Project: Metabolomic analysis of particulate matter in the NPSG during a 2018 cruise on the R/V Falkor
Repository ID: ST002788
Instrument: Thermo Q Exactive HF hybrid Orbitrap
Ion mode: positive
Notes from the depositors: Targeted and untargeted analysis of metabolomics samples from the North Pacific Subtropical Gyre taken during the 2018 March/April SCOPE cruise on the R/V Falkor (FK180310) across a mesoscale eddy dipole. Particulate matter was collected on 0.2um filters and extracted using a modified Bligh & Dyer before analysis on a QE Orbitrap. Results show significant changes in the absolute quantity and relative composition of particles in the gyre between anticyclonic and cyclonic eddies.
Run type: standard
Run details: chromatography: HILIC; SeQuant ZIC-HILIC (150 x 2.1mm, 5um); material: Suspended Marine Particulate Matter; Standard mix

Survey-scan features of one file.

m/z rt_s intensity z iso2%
127.062 8 1.6e5 - -
139.062 8 1.5e5 - -
148.087 8 1.5e5 - -
164.093 8 1.5e5 - -
60.045 8 1.4e5 - -
134.071 8 1.2e5 - -
202.109 8 1.2e5 - -
135.067 8 1.2e5 - -
62.982 9 1.1e7 - -
186.944 9 1.2e6 - -
61.040 9 1.2e6 - -
184.889 9 5.5e5 - -
224.882 9 3.8e5 - -
290.853 9 3.2e5 - -
188.942 9 1.8e5 - -
162.907 9 1.7e5 - -
94.066 13 2.6e5 - -
135.102 15 4.7e5 - -
296.046 18 4.0e6 1 -
269.035 18 5.3e5 - -
64.016 18 4.8e5 - -
341.104 18 3.4e5 - -
309.041 18 3.2e5 - -
364.233 18 1.8e5 - -
350.217 19 1.3e5 - -
100.113 19 1.2e5 - -
108.081 22 1.3e5 - -
116.107 23 1.8e5 - -
294.952 32 1.8e5 - -
149.117 37 1.7e5 - -
272.970 39 5.3e5 - -
234.077 39 1.6e5 - -
313.996 39 1.2e5 - -
94.546 41 1.6e5 - -
87.092 76 9.0e5 - -
98.072 76 4.2e5 - -
101.071 76 4.0e5 - -
73.077 76 2.0e5 - -
102.067 76 1.7e5 - -
126.103 76 1.4e5 - -
